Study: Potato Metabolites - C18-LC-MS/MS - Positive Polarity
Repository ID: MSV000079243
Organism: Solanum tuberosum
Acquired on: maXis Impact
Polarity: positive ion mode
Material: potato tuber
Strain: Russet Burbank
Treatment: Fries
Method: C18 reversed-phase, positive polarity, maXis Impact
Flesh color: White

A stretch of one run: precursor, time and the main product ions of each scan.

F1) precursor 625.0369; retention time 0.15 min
**20-100%** 622.029	623.031
**5-20%** 393.968	455.986	475.992	477.988	540.006	541.004	558.016
**0-5%** 331.953

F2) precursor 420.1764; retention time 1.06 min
**20-100%** 120.080	166.085	192.065
**5-20%** 121.084	193.067	237.087
**0-5%** 148.074	194.073

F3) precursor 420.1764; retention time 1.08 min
**20-100%** 120.081	192.065
**5-20%** 121.084	166.085	193.069	237.086
**0-5%** 131.051	167.090	209.090	220.059	257.110	420.171

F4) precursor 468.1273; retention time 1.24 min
**20-100%** 116.016	130.047	140.015	142.034	144.010	158.030	162.021	173.036	179.047	194.047	200.035	212.107	218.048	219.041	233.060	236.057	243.041	245.055	251.102	291.070	321.076	393.090

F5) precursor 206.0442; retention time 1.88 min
**20-100%** 108.044	132.054	133.080	145.075	146.084
**5-20%** 100.957	117.044	120.080	124.994	129.052	131.059	132.075	149.080	157.075	159.070	159.089	160.100	161.071	161.099	162.079	171.098	181.094

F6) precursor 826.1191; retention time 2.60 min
**20-100%** 188.070	622.029
**5-20%** 189.073	205.097	623.033
**0-5%** 624.029

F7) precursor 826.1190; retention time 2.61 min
**20-100%** 188.071	622.028
**5-20%** 205.097	623.030
**0-5%** 146.059

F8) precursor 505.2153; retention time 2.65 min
**20-100%** 146.060	188.070	205.097
**5-20%** 143.080	159.090	170.060	189.074
**0-5%** 144.083	147.064

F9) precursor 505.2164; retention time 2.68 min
**20-100%** 188.071
**5-20%** 146.059	189.074	205.096	206.099
**0-5%** 132.081	143.074	144.081	159.090

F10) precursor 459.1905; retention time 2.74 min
**20-100%** 146.061	175.124	188.070	189.072
**5-20%** 127.039	148.043	148.115	149.122	159.092	170.062	175.087	176.128	177.064	180.070	190.122	205.097	207.147	209.086	219.113	237.123	255.132	423.210

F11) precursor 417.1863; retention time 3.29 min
**20-100%** 148.111	149.114	175.125	176.107
**5-20%** 120.081	131.043	147.104	160.082	162.087	164.106	174.092	192.106	226.118	271.074	283.143	302.108	315.133	317.145	333.142	345.144	363.160	381.161

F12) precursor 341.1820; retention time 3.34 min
**20-100%** 192.104	194.118	204.101	222.112	281.160	282.132	341.181
**5-20%** 108.080	148.075	174.090	176.107	180.101	186.090	188.109	193.102	195.122	221.130	223.115	246.115	264.130	283.135	294.144

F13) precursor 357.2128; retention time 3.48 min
**20-100%** 135.043	145.028	163.039
**5-20%** 117.033	164.043	208.136	298.164	357.211
**0-5%** 111.043	136.049	145.078	146.033	150.126	165.046	175.122	209.175	228.113	279.134	355.151

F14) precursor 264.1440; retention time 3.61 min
**20-100%** 117.035	120.043	120.079	132.041	133.071	134.101	135.092	145.029	147.092	148.074	159.093	160.038	163.049	174.113	175.122	176.071	177.056	187.086	203.117	204.063	205.096	221.131

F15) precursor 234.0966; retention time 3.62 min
**20-100%** 95.050	95.064	106.068	109.076	110.022	121.078	123.091	124.078	135.059	145.075	152.070	161.082	161.108	162.104	171.087	176.095	187.082	190.097	191.115	192.067	199.121	217.128

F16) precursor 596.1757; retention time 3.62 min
**20-100%** 221.092	222.076	239.103	246.075	263.103	264.087	265.090	299.123
**5-20%** 178.087	194.081	196.097	208.061	218.087	220.094	223.078	236.091	238.070	240.107	281.112	282.096	300.125	305.086

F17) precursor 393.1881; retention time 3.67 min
**20-100%** 146.060	148.075	187.090	191.081	245.130	288.134	289.118	303.170	331.140	393.189
**5-20%** 136.076	174.057	175.083	202.103	203.078	210.110	213.106	214.127	265.112	285.152	313.126	373.135

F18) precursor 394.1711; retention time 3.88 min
**20-100%** 108.044	127.038	136.112	146.061	148.076	148.111	175.083	191.080	199.107	207.117	215.117	231.109	243.118	245.127	285.131	288.134	289.120	316.127	331.141	359.131	392.216	394.172

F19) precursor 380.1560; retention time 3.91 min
**20-100%** 127.043	132.082	137.057	160.077	163.050	175.117	176.091	177.102	180.109	191.082	205.096	219.111	220.111	231.127	262.132	267.130	277.119	279.060	321.107	363.141	378.192	380.157

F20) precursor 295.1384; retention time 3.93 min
**20-100%** 136.076	219.148	237.158
**5-20%** 85.026	107.051	127.039	134.095	135.092	145.047	149.109	159.094	163.122	171.096	188.089	189.136	198.054	207.108	219.112	220.153	245.146	262.154	277.123

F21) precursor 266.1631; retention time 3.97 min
**20-100%** 123.044	222.112
**5-20%** 112.112	124.047	165.055
**0-5%** 84.081	129.139	137.060	223.115

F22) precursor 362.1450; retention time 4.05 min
**20-100%** 123.044	165.054
**5-20%** 120.083	127.039	137.066	146.088	163.090	166.059	175.125	193.069	203.077	215.083	220.096	229.137	231.109	237.125	257.126	271.108	276.130	277.143	345.144	360.190

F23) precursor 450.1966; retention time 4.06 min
**20-100%** 259.119	284.114	302.125	406.172	448.194
**5-20%** 260.122	285.117	301.140	407.174
**0-5%** 132.044	202.097	230.092	303.128

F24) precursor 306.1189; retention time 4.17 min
**20-100%** 119.059	123.044	128.032	222.113
**5-20%** 108.043	112.113	124.050	132.104	139.003	165.059	166.053	176.070	178.088	197.112	204.110	213.105	214.089	221.127	223.115	246.129	272.126	289.151

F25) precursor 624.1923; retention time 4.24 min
**20-100%** 177.055	540.006	622.028
**5-20%** 145.028	477.989	558.016
**0-5%** 124.038	178.058	321.097	331.956	393.973	455.985	475.996

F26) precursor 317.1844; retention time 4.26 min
**20-100%** 105.069	160.107	163.039	164.071	180.100	187.123	188.106	190.121	198.108	206.118	220.097	222.104	223.106	224.091	227.153	234.112	235.116	262.108	280.118	315.139	315.198	317.187

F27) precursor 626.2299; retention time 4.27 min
**20-100%** 124.038	145.026	145.051	177.054	178.058	623.032	624.044	624.282
**5-20%** 111.042	136.073	154.092	162.021	163.065	199.069	233.058	272.141	308.090	453.175	468.184	578.253	622.025	623.331

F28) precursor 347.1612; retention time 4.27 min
**20-100%** 148.076	179.079	211.089	215.079	329.112	347.159
**5-20%** 105.072	111.043	120.078	123.044	169.084	180.080	183.092	202.105	212.105	222.110	235.085	239.081	241.099	265.092	345.141	345.181

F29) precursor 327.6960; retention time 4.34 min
**20-100%** 112.113	123.046	136.081	137.060	148.076	163.089	165.054	178.129	181.130	187.120	192.116	222.114	237.156
**5-20%** 126.088	136.100	145.079	188.070	194.118	204.061	225.112	241.112	266.144

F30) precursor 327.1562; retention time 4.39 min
**20-100%** 105.073	120.079	123.044	129.136	148.083	161.106	163.037	166.046	173.078	177.099	181.101	181.134	186.083	191.088	193.090	206.087	220.095	222.112	223.113	241.060	255.098	325.172

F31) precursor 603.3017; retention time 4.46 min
**20-100%** 222.113	559.312	560.313
**5-20%** 157.131	158.134	165.055	178.090	200.138	222.080	223.115	243.117	273.114	285.151	293.186	294.183	294.209	321.178	378.250	395.266	419.173	531.324	601.249

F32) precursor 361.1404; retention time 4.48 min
**20-100%** 131.052	134.090	137.109	151.126	163.094	168.079	186.105	187.092	212.110	215.157	222.108	232.109	233.126	240.109	249.121	256.101	271.105	279.107	284.090	285.159	345.182	359.204

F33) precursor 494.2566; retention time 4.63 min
**20-100%** 123.043	137.062	149.106	173.113	178.103	196.092	209.089	222.114	247.078	268.105	283.144	293.083	293.180	294.192	325.100	342.135	372.171	436.188	449.197	452.167	491.228	492.257

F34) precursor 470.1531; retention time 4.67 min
**20-100%** 96.043	130.051	163.040	168.102	187.115	222.070	222.111	241.168	243.067	261.121	266.124	276.125	325.139	336.175	342.135	347.182	380.156	383.157	455.216	467.117	468.118	468.286

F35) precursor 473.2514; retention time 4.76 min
**20-100%** 123.044	165.053	221.103	222.111	236.125	293.183	347.178	473.248
**5-20%** 163.038	213.089	216.123	223.112	243.076	288.125	300.119	324.119	383.156	391.231	458.227	464.738	471.196	471.228

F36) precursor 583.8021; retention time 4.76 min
**20-100%** 111.046	123.044	222.111	223.118	581.228	581.292	583.801
**5-20%** 108.043	110.101	147.043	148.123	244.060	293.183	335.199	347.176	372.197	384.146	393.133	470.683	480.254	564.194	582.289

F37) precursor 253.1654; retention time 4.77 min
**20-100%** 93.060	136.115	148.110	194.117
**5-20%** 110.066	114.052	115.057	119.050	120.087	121.071	124.096	130.069	131.087	132.046	160.034	174.091	176.083	192.098	195.091	195.117	202.086	235.103

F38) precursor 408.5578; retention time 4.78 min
**20-100%** 123.044	129.137	222.113	243.067	293.185
**5-20%** 91.054	110.059	112.110	164.054	165.054	168.097	223.117	239.081	240.101	263.109	284.181	285.124	326.136	342.134	344.133	384.141	393.167

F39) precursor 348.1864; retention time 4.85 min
**20-100%** 123.044	222.113	293.186
**5-20%** 112.113	124.047	165.055	223.116
**0-5%** 129.138	137.059	294.189

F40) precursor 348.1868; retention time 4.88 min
**20-100%** 123.044	222.113	293.186
**5-20%** 112.112	124.047	137.059	165.054	223.115
**0-5%** 129.139	294.188

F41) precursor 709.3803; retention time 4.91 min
**20-100%** 222.113	709.379
**5-20%** 84.041	100.077	129.101	162.081	199.072	223.116	260.121	293.182	307.200	423.175	457.232	458.229	488.275	489.272	545.336	600.587	622.037	707.294	707.304	707.325

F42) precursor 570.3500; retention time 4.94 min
**20-100%** 185.165	213.160	245.114
**5-20%** 87.103	136.076	202.113	203.102	211.144	222.112	246.118	275.142	282.124	317.064	358.197	405.156	411.162	429.163	441.211	467.175	490.712	495.737	568.256

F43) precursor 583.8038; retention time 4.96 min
**20-100%** 222.113	293.186	382.714	583.804
**5-20%** 123.043	165.057	178.056	221.102	221.128	223.116	236.128	257.143	294.191	310.213	347.178	383.209	457.730	458.228	473.250	492.775
**0-5%** 361.143	441.202

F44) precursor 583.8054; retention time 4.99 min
**20-100%** 222.112	583.804
**5-20%** 123.043	165.055	221.129	223.116	228.104	236.127	293.185	347.178	382.718	457.731	458.231	472.245
**0-5%** 100.076	221.109	383.213	441.197	493.269	531.314	575.292	575.788

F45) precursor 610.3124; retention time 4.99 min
**20-100%** 222.113	303.049	358.164	608.297	610.313
**5-20%** 112.094	122.062	123.043	137.058	177.050	223.113	236.128	293.189	294.198	304.048	356.148	398.191	474.263	475.252	523.235	591.265	592.297

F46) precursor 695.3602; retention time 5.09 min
**20-100%** 183.148	222.111	230.078	293.185	326.171	531.312	693.346	695.362
**5-20%** 86.096	129.101	211.143	223.114	294.190	325.138	457.230	555.254	580.819	581.306	622.024	643.252	667.776	692.345

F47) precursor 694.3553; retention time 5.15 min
**20-100%** 222.113	293.186	694.357
**5-20%** 112.113	123.044	221.126	223.116	294.187	457.233	457.728	493.266	493.768	612.333
**0-5%** 165.053	207.066	292.179	325.139	458.230	474.258	531.321	603.328	692.348

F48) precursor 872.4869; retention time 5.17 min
**20-100%** 129.103	185.166	872.486
**5-20%** 147.078	228.136	246.147	326.171	327.173	358.171	439.250	456.285	502.296	503.301	570.325	590.339	649.369	736.396	749.910	766.409	799.447	799.952	849.486

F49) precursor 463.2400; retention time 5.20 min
**20-100%** 123.044	222.112	243.067	293.187
**5-20%** 105.067	133.063	163.037	165.054	175.122	177.050	178.094	180.062	204.107	221.105	223.115	267.061	272.112	285.080	294.191	342.136	368.254	447.204

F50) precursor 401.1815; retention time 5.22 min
**20-100%** 137.068	212.107	214.123	229.089	237.102	239.117	256.146	257.131	258.113	273.169	277.079	283.106	399.237	401.184
**5-20%** 94.066	114.102	144.045	180.087	197.072	200.072	300.140	357.170

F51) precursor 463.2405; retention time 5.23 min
**20-100%** 123.044	222.113	248.090	371.175
**5-20%** 85.032	86.062	139.044	165.056	170.096	189.073	194.080	206.125	223.109	226.117	235.144	243.069	257.141	260.116	263.144	293.184	349.182	392.655

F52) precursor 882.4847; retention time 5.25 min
**20-100%** 882.484
**0-5%** 98.062	114.106	183.146	186.124	211.141	371.161	399.140	413.197	472.208	523.274	561.288	567.272	714.927	731.272	828.919	829.428	862.349	863.378	864.462	876.456	880.468

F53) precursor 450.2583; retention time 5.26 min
**20-100%** 412.320	413.324
**5-20%** 94.033	112.115	120.088	130.047	159.095	162.058	162.129	171.101	192.061	222.113	262.123	277.076	283.130	285.125	302.131	374.860	408.156	414.332	421.146	433.185

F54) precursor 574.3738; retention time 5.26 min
**20-100%** 574.374
**5-20%** 84.077	88.048	128.045	136.076	138.045	152.059	156.066	195.109	200.076	203.082	221.101	236.125	251.141	268.139	284.125	312.122	347.145	392.213	429.662	561.243	572.296

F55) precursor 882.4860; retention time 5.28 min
**20-100%** 882.486
**5-20%** 129.102	180.106	293.123	300.123	867.357
**0-5%** 136.075	216.118	287.095	341.102	344.226	386.138	392.261	412.134	446.154	472.177	496.269	508.251	608.220	660.797	683.342	859.089

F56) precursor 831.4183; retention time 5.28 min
**20-100%** 831.416
**5-20%** 222.113	293.186	358.165	829.403
**0-5%** 85.030	110.074	129.098	211.099	223.117	294.186	356.142	358.215	359.170	360.170	429.233	531.308	593.299	695.359	696.362	813.399	814.403

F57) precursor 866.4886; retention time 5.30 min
**20-100%** 866.488
**0-5%** 112.092

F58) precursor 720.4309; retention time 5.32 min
**20-100%** 430.179	593.296	720.434
**5-20%** 107.091	127.034	159.084	182.080	190.084	201.120	246.146	271.106	273.139	306.127	391.124	561.717	571.253	600.018	711.278	717.264	717.933	718.222	718.362

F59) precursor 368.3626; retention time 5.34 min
**20-100%** 100.112	368.362
**5-20%** 101.114	126.130	278.246
**0-5%** 82.037	120.047	124.107	127.126	135.049	161.105	163.082	165.102	167.103	216.247	222.111	233.036	239.162	254.022	275.144	297.130	315.180

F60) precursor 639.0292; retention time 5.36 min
**20-100%** 86.099	129.102	130.051	185.127	222.111	223.116	293.186	298.214	456.246	457.245	474.257	636.325	637.331
**5-20%** 121.064	191.116	195.118	207.110	276.173	291.133	326.171	591.331	609.278
